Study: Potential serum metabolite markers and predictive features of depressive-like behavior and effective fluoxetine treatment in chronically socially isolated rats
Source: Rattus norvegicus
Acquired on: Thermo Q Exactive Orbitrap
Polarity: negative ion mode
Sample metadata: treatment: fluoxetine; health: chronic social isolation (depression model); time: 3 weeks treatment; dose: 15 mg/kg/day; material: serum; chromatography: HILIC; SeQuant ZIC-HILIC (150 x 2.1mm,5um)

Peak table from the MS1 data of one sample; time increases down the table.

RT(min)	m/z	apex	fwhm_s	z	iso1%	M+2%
14.98	94.0054	1.1e4	39	-	-	-
14.98	352.8535	9.7e3	43	-	-	-
14.98	272.9897	8.2e3	29	-	-	-
15.03	112.9387	2.6e5	13	-	-	-
15.03	86.0002	1.9e5	26	-	-	-
15.03	130.9848	1.4e5	62	1	14	-
15.03	119.9482	6.5e4	108	-	-	-
15.03	270.9921	2.9e4	59	-	-	-
15.03	102.9898	2.5e4	52	-	-	-
15.03	148.9810	2.2e4	105	-	-	-
15.03	99.0461	1.2e4	135	-	-	-
15.03	208.9614	9.9e3	46	-	-	-
15.03	294.9532	9.6e3	65	-	-	-
15.03	63.9925	7.9e3	85	-	-	-
15.03	158.0468	6.7e3	39	-	-	-
15.08	157.0002	4.2e4	65	-	-	-
15.08	170.8717	2.7e4	52	-	-	-
15.08	172.9950	2.5e4	55	-	-	-
15.08	141.8691	9.0e3	20	-	-	-
15.14	116.9084	1.7e5	92	-	-	-
15.14	159.9802	1.2e5	65	1	16	-
15.14	195.0893	8.8e4	13	-	-	-
15.14	274.1408	8.7e4	13	-	-	-
15.14	129.0206	3.2e4	43	-	-	-
15.14	128.8794	2.0e4	82	-	-	-
15.14	121.9453	1.9e4	108	-	-	-
15.14	315.0183	1.8e4	62	-	-	-
15.14	129.0057	1.7e4	55	-	-	-
15.14	272.9589	1.6e4	26	-	-	-
15.14	304.9087	1.2e4	49	-	-	-
15.14	207.9319	7.1e3	23	-	-	-
15.14	192.9765	6.6e3	16	-	-	-
15.19	226.9664	3.9e4	62	-	-	-
15.19	203.9372	2.0e4	121	-	-	-
15.19	270.0112	1.3e4	16	-	-	-
15.19	336.8588	1.3e4	52	-	-	-
15.19	241.9164	9.4e3	16	-	-	-
15.19	126.9063	8.9e3	102	-	-	-
15.19	150.9479	8.8e3	42	-	-	-
15.19	158.9978	8.0e3	23	-	-	-
15.19	123.0101	7.9e3	39	-	-	-
15.25	101.0254	3.2e5	105	-	-	-
15.25	217.1197	6.4e4	13	-	-	-
15.25	315.1673	3.5e4	16	-	-	-
15.25	286.1042	3.5e4	16	-	-	-
15.25	223.1092	2.7e4	16	-	-	-
15.30	221.0607	8.0e4	13	-	-	-
15.30	214.1315	7.2e4	16	-	-	-
15.30	132.9824	1.9e4	62	-	-	-
15.30	171.9873	1.4e4	78	-	-	-
15.30	89.0074	1.4e4	69	-	-	-
15.36	75.0090	3.2e5	20	-	-	-
15.36	239.0169	2.1e5	13	-	-	-
15.36	243.0237	1.3e5	13	-	-	-
15.36	247.0308	1.3e5	13	-	-	-
15.36	283.1047	9.0e4	13	-	-	-
15.36	146.9842	6.0e4	111	-	-	-
15.36	254.1123	4.4e4	13	-	-	-
15.36	194.1396	4.4e4	13	-	-	-
15.36	260.9983	3.2e4	13	-	-	-
15.36	68.9958	7.7e3	29	-	-	-
15.36	249.0269	7.3e3	20	-	-	-
15.41	187.1207	1.2e5	13	-	-	-
15.41	122.0737	3.5e4	29	-	-	-
15.41	131.0838	2.0e4	10	-	-	-
15.41	258.1819	9.4e3	16	-	-	-
15.41	122.0342	8.2e3	82	-	-	-
15.41	148.9713	7.5e3	39	-	-	-
15.47	152.0363	7.7e3	49	-	-	-
15.47	204.0059	7.4e3	59	-	-	-
15.47	337.0128	6.9e3	36	-	-	-
15.47	170.9452	6.9e3	65	-	-	-
15.52	89.0155	5.6e4	26	-	-	-
15.52	257.1258	4.5e4	13	-	-	-
15.52	126.8822	3.5e4	85	-	-	-
15.52	213.0999	3.4e4	13	-	-	-
15.52	175.9695	9.9e3	62	-	-	-
15.52	127.9406	9.8e3	95	-	-	-
15.52	234.9548	8.0e3	69	-	-	-
15.57	129.0570	4.1e5	23	-	-	-
15.57	146.9671	3.8e5	108	-	-	-
15.57	75.0089	3.5e5	29	-	-	-
15.57	71.0139	9.8e4	13	-	-	-
15.57	286.1883	6.5e4	16	-	-	-
15.57	89.0481	6.4e4	33	-	-	-
15.57	166.0631	2.3e4	29	-	-	-
15.57	172.8686	2.1e4	39	-	-	-
15.57	180.9183	2.0e4	75	-	-	-
15.57	197.9638	1.3e4	108	-	-	-
15.57	218.9826	1.1e4	102	-	-	-
15.57	224.0416	8.6e3	52	-	-	-
15.57	232.9756	8.2e3	46	-	-	-
15.57	176.8442	7.7e3	23	-	-	-
15.63	132.8691	3.7e5	39	-	-	-
15.63	86.0002	1.8e5	23	-	-	-
15.63	244.1302	8.4e4	20	1	16	-
15.63	284.1615	3.0e4	26	-	-	-
15.63	266.1120	2.0e4	10	-	-	-
15.63	180.9005	1.4e4	69	-	-	-
15.63	146.9624	1.4e4	39	-	-	-
15.63	200.1411	1.0e4	16	-	-	-
15.63	342.9569	9.1e3	102	-	-	-
15.63	128.0729	8.9e3	95	-	-	-
15.63	326.9033	8.4e3	49	-	-	-
15.63	126.9396	7.1e3	26	-	-	-
15.68	302.1468	1.2e5	13	-	-	-
15.74	191.9946	7.8e3	39	-	-	-
15.74	197.8904	6.8e3	43	-	-	-
15.79	172.1100	1.9e5	13	-	-	-
15.79	145.0994	6.8e4	23	-	-	-
15.79	178.9211	5.2e4	85	-	-	-
15.79	188.9499	4.8e4	105	-	-	-
15.79	242.0521	3.8e4	111	-	-	-
15.79	216.8944	1.6e4	75	-	-	-
15.79	172.8310	1.3e4	20	-	-	-
15.79	164.8919	1.1e4	115	-	-	-
15.79	306.9992	8.2e3	105	-	-	-
15.79	221.1550	8.2e3	26	-	-	-
15.79	240.9111	6.9e3	33	-	-	-
15.85	160.8430	2.9e5	13	-	-	-
15.85	162.8401	2.5e5	16	-	-	-
15.85	164.8370	9.1e4	13	-	-	-
15.85	201.1251	6.2e4	13	-	-	-
15.85	187.8617	5.6e4	26	-	-	-
15.85	98.9567	4.9e4	20	-	-	-
15.85	189.8588	4.0e4	13	-	-	-
15.85	214.8976	2.8e4	72	-	-	-
15.85	170.8342	2.6e4	29	-	-	-
15.85	159.8797	1.7e4	16	-	-	-
15.85	158.8477	1.5e4	16	-	-	-
15.85	168.8372	1.5e4	43	-	-	-
15.85	208.9742	1.2e4	13	-	-	-
15.85	123.9477	1.1e4	49	-	-	-
15.85	141.8691	9.9e3	26	-	-	-
15.85	116.0446	9.7e3	56	-	-	-
15.85	352.8533	9.5e3	23	-	-	-
15.85	230.1149	7.8e3	13	-	-	-
15.90	126.9372	3.6e5	55	-	-	-
15.90	132.8691	2.8e5	16	-	-	-
15.90	71.0139	1.1e5	55	-	-	-
15.90	203.1044	5.6e4	13	-	-	-
15.90	72.9932	3.6e4	223	-	-	-
15.90	202.1205	3.5e4	13	-	-	-
15.90	164.9483	2.8e4	16	-	-	-
15.90	160.8978	2.6e4	138	-	-	-
15.90	186.9302	1.3e4	13	-	-	-
15.90	181.9385	1.3e4	13	-	-	-
15.90	154.9197	7.5e3	13	-	-	-
15.96	187.1208	4.5e5	20	1	7	-
15.96	129.0570	4.1e5	20	-	-	-
15.96	274.1408	2.7e5	13	-	-	-
15.96	86.0002	1.6e5	56	-	-	-
15.96	89.0472	9.2e4	42	-	-	-
15.96	296.1225	3.1e4	13	-	-	-
15.96	255.1076	2.2e4	10	-	-	-
15.96	294.1790	9.8e3	178	-	-	-
15.96	141.0569	7.8e3	23	-	-	-
16.01	129.0206	3.5e4	148	-	-	-
16.12	154.0685	3.2e5	16	-	-	-
16.12	154.0553	1.6e5	13	-	-	-
16.12	89.0027	8.3e4	69	-	-	-
16.12	294.9899	6.4e4	16	-	-	-
16.12	274.0113	5.3e4	16	-	-	-
16.12	363.0506	5.0e4	16	-	-	-
16.12	518.1197	4.1e4	13	-	-	-
16.12	81.0463	3.6e4	16	-	-	-
16.12	209.9978	3.4e4	16	-	-	-
16.12	222.0377	2.7e4	16	-	-	-
16.12	115.0050	1.5e4	59	-	-	-
16.12	252.0297	1.4e4	13	-	-	-
16.12	229.9373	1.2e4	42	-	-	-
16.12	157.0878	1.1e4	108	-	-	-
16.12	204.9446	1.1e4	91	-	-	-
16.12	99.9266	9.0e3	42	-	-	-
16.17	318.1427	4.8e5	13	-	-	-
16.17	162.0710	4.8e5	13	-	-	-
16.17	222.0500	4.6e5	16	1	6	-
16.17	75.0090	4.1e5	16	-	-	-
16.17	137.0368	2.8e5	16	1	7	-
16.17	217.0581	2.6e5	16	1	7	-
16.17	118.0816	2.1e5	13	-	-	-
16.17	118.0424	1.9e5	13	-	-	-
16.17	340.1246	1.9e5	16	-	-	-
16.17	162.0772	1.8e5	13	-	-	-
16.17	136.0527	1.7e5	13	-	-	-
16.17	253.9871	1.5e5	16	-	-	-
16.17	93.0466	1.3e5	13	-	-	-
16.17	133.0154	1.0e5	16	-	-	-
16.17	147.0311	1.0e5	20	-	-	-
16.17	145.0515	1.0e5	20	-	-	-
16.17	231.0610	8.1e4	16	-	-	-
16.17	190.0396	6.4e4	20	-	-	-
16.17	399.1009	6.3e4	13	-	-	-
16.17	108.0579	5.8e4	13	-	-	-
16.17	100.0576	5.2e4	13	-	-	-
16.17	327.1540	5.2e4	13	-	-	-
16.17	508.1653	5.2e4	13	-	-	-
16.17	244.0939	4.7e4	13	-	-	-
16.17	109.0420	4.4e4	16	-	-	-
16.17	282.0052	4.1e4	20	-	-	-
16.17	127.0162	3.9e4	814	-	-	-
16.17	268.0548	3.7e4	13	-	-	-
16.17	165.0786	3.6e4	13	-	-	-
16.17	226.0698	3.2e4	13	-	-	-
16.17	379.0501	2.8e4	13	-	-	-
16.17	216.1356	2.8e4	16	-	-	-
16.17	517.1758	2.7e4	13	-	-	-
16.17	362.8751	2.4e4	121	-	-	-
16.17	176.0449	2.3e4	16	-	-	-
16.17	262.9980	2.0e4	13	-	-	-
16.17	349.1357	1.7e4	16	-	-	-
16.17	389.0722	1.7e4	16	-	-	-
16.17	165.0566	1.5e4	20	-	-	-
16.17	127.0531	1.4e4	26	-	-	-
16.17	77.0156	1.2e4	39	-	-	-
16.17	121.0421	1.1e4	65	-	-	-
16.17	72.0091	1.1e4	23	-	-	-
16.17	243.9582	1.1e4	20	-	-	-
16.17	196.0551	1.1e4	33	-	-	-
16.17	127.0043	1.0e4	91	-	-	-
16.23	96.9610	3.5e5	20	-	-	-
16.23	212.0213	6.5e4	23	-	-	-
16.23	73.0296	3.3e4	339	-	-	-
16.23	192.0367	2.6e4	13	-	-	-
16.23	290.0369	2.4e4	23	-	-	-
16.23	214.0184	2.3e4	23	-	-	-
16.23	248.0510	2.1e4	23	-	-	-
16.23	408.1120	1.9e4	16	-	-	-
16.23	128.0543	1.2e4	26	-	-	-
16.23	188.0571	9.7e3	59	-	-	-
16.23	187.1348	8.3e3	36	-	-	-
16.23	221.0311	8.1e3	72	-	-	-
16.28	75.0089	3.8e5	16	-	-	-
16.28	239.0401	1.1e5	29	-	-	-
16.28	89.0158	4.7e4	29	-	-	-
16.28	275.0870	1.0e4	13	-	-	-
16.34	266.0756	7.5e4	23	-	-	-
16.34	260.1248	2.6e4	13	-	-	-
16.34	229.9526	2.0e4	39	-	-	-
16.34	159.1037	1.1e4	62	-	-	-
16.39	174.0028	1.8e5	13	-	-	-
16.45	201.0387	2.8e5	20	1	6	-
16.45	89.0027	8.7e4	36	-	-	-
16.45	328.1740	2.7e4	13	-	-	-
16.45	129.9375	1.2e4	435	-	-	-
16.50	521.3271	5.1e5	13	-	-	-
16.50	263.1358	3.0e5	13	-	-	-
16.50	369.1977	2.0e5	13	-	-	-
16.50	182.1100	1.9e5	13	-	-	-
16.50	695.4397	1.5e5	13	-	-	-
16.50	132.0808	1.5e5	13	-	-	-
16.50	319.0344	1.3e5	13	-	-	-
16.50	437.2474	1.3e5	13	-	-	-
16.50	114.0573	1.1e5	13	-	-	-
16.50	209.0815	9.3e4	16	-	-	-
16.50	89.0473	8.5e4	33	-	-	-
16.50	273.0290	8.3e4	13	-	-	-
16.50	285.1179	6.8e4	20	-	-	-
16.50	165.0898	6.6e4	13	-	-	-
16.50	182.1159	6.1e4	13	-	-	-
16.50	229.1184	6.0e4	13	-	-	-
16.50	251.1000	5.5e4	13	-	-	-
16.50	611.3600	5.2e4	13	-	-	-
16.50	383.1927	4.4e4	13	-	-	-
16.50	211.0787	4.4e4	13	-	-	-
16.50	447.1406	4.4e4	13	-	-	-
16.50	584.3225	4.3e4	16	-	-	-
16.50	415.2032	2.6e4	13	-	-	-
16.50	543.3098	2.6e4	13	-	-	-
16.50	236.1002	2.5e4	13	-	-	-
16.50	194.0828	2.4e4	88	-	-	-
16.50	185.1181	2.3e4	16	-	-	-
16.50	309.0791	2.3e4	16	-	-	-
16.50	162.0206	1.6e4	23	-	-	-
16.50	233.0606	1.6e4	20	-	-	-
16.50	258.0817	1.2e4	23	-	-	-
16.50	112.0054	1.1e4	122	-	-	-
16.50	68.0142	9.6e3	165	-	-	-
16.55	342.1893	1.0e5	13	-	-	-
16.55	89.0033	7.6e4	39	-	-	-
16.55	557.3045	4.4e4	16	-	-	-
16.55	173.0825	2.1e4	46	-	-	-
16.55	172.0989	2.0e4	16	-	-	-
16.55	89.0068	2.0e4	65	-	-	-
16.55	559.3010	1.4e4	16	-	-	-
16.61	202.1204	3.0e5	13	-	-	-
16.61	280.0912	8.3e4	13	-	-	-
16.61	169.0760	4.0e4	10	-	-	-
16.61	151.0524	3.7e4	16	-	-	-
16.61	348.1410	2.9e4	10	-	-	-
16.61	214.0838	2.8e4	20	-	-	-
16.66	189.1252	3.6e5	13	-	-	-
16.66	236.0655	1.4e5	13	-	-	-
16.66	253.0555	9.3e4	13	-	-	-
16.66	335.1570	2.9e4	30	-	-	-
16.66	314.0080	2.8e4	13	-	-	-
16.66	127.0413	1.7e4	112	-	-	-
16.72	75.0091	3.1e5	16	-	-	-
16.72	174.0027	1.9e5	13	-	-	-
16.72	155.8752	7.7e4	16	-	-	-
16.72	157.8730	4.1e4	13	-	-	-
16.77	132.8690	1.6e5	26	-	-	-
16.77	219.1354	1.4e5	16	-	-	-
16.83	239.0402	1.9e4	36	-	-	-
16.83	335.0545	1.3e4	20	-	-	-
16.83	108.0468	1.1e4	16	-	-	-
16.83	98.9567	1.0e4	20	-	-	-
16.83	164.9483	9.3e3	43	-	-	-
16.83	130.9588	8.1e3	13	-	-	-
16.83	222.0163	7.5e3	30	-	-	-
16.83	164.0476	7.1e3	36	-	-	-
16.88	129.0570	4.9e5	49	-	-	-
16.88	225.0997	4.3e5	13	1	10	-
16.88	213.0862	3.4e5	16	-	-	-
16.88	291.0285	3.2e5	16	1	9	6
16.88	153.1135	2.7e5	10	-	-	-
16.88	135.0311	2.6e5	40	-	-	-
16.88	274.1772	2.0e5	10	-	-	-
16.88	391.1286	1.7e5	13	1	14	-
16.88	117.0571	1.5e5	223	-	-	-
16.88	293.1758	9.4e4	23	1	21	-
16.88	277.1402	7.8e4	16	-	-	-
16.88	432.1315	6.3e4	13	-	-	-
16.88	280.9995	6.2e4	16	-	-	-
16.88	198.0237	5.9e4	741	-	-	-
16.88	146.0965	5.3e4	13	-	-	-
16.88	281.0731	4.9e4	16	-	-	-
16.88	149.0464	4.8e4	43	-	-	-
16.88	459.1161	4.0e4	13	-	-	-
16.88	275.0561	3.8e4	13	-	-	-
16.88	259.0784	3.2e4	16	-	-	-
16.88	289.0333	2.4e4	10	-	-	-
16.88	381.0997	2.3e4	13	-	-	-
16.88	286.0263	2.2e4	13	-	-	-
16.88	532.2312	2.2e4	10	-	-	-
16.88	359.0159	2.1e4	16	-	-	-
16.88	176.0571	2.0e4	46	-	-	-
16.88	342.0875	1.7e4	10	-	-	-
16.88	270.9708	1.6e4	20	-	-	-
16.88	201.0338	1.5e4	13	-	-	-
16.88	316.1146	1.3e4	30	-	-	-
16.88	245.0231	1.3e4	13	-	-	-
16.88	272.9680	1.1e4	16	-	-	-
16.88	139.0048	1.1e4	26	-	-	-
16.88	134.0486	9.9e3	20	-	-	-
16.88	283.1046	8.7e3	30	-	-	-
16.88	338.1973	8.6e3	40	-	-	-
16.94	61.9882	3.9e5	33	-	-	-
16.94	75.0089	3.8e5	50	-	-	-
16.94	307.1510	1.4e5	16	1	14	-
16.94	332.0317	1.3e5	16	-	-	-
16.94	115.0414	1.2e5	560	-	-	-
16.94	71.0139	1.1e5	93	-	-	-
16.94	102.9579	8.5e4	89	-	-	-
16.94	180.9739	5.5e4	235	-	-	-
16.94	230.0759	5.5e4	16	-	-	-
16.94	140.9873	5.5e4	79	-	-	-
16.94	241.0864	4.8e4	13	-	-	-
16.94	191.1044	4.4e4	13	-	-	-
16.94	159.0672	3.5e4	89	-	-	-
16.94	138.0320	3.2e4	93	-	-	-
16.94	148.9921	3.2e4	20	-	-	-
16.94	325.1618	3.0e4	13	-	-	-
16.94	217.1196	2.8e4	23	-	-	-
16.94	316.9477	2.4e4	46	-	-	-
16.94	203.0575	2.2e4	16	-	-	-
16.94	247.1301	2.1e4	13	-	-	-
16.94	226.0654	2.0e4	30	-	-	-
16.94	349.0602	1.9e4	13	-	-	-
16.94	236.1056	1.6e4	23	-	-	-
16.94	112.9909	1.5e4	119	-	-	-
16.94	77.0157	1.3e4	56	-	-	-
16.94	159.0308	1.2e4	46	-	-	-
16.94	375.1386	1.1e4	26	-	-	-
16.94	221.1550	1.1e4	26	-	-	-
16.94	154.9972	1.1e4	46	-	-	-
16.94	238.9320	9.7e3	56	-	-	-
16.94	129.0400	9.4e3	149	-	-	-
16.94	187.1096	9.0e3	36	-	-	-
16.94	235.1301	8.7e3	13	-	-	-
16.99	101.0254	3.7e5	43	-	-	-
16.99	172.9586	6.8e4	26	-	-	-
16.99	218.9638	3.5e4	20	-	-	-
16.99	248.9606	3.3e4	116	-	-	-
16.99	154.9486	2.7e4	23	-	-	-
16.99	104.9549	2.6e4	86	-	-	-
16.99	230.9971	2.6e4	20	-	-	-
16.99	257.1119	2.4e4	26	-	-	-
16.99	114.9912	1.6e4	385	-	-	-
16.99	94.0055	1.5e4	134	-	-	-
16.99	129.0319	1.4e4	105	-	-	-
16.99	158.0468	1.1e4	83	-	-	-
16.99	306.9189	8.9e3	152	-	-	-
16.99	185.0826	8.9e3	53	-	-	-
16.99	363.1772	8.1e3	16	-	-	-
16.99	272.0887	7.9e3	49	-	-	-
16.99	154.0523	7.5e3	36	-	-	-
16.99	166.0447	6.7e3	40	-	-	-
17.05	213.9111	2.4e4	92	-	-	-
17.05	267.0721	1.4e4	72	-	-	-
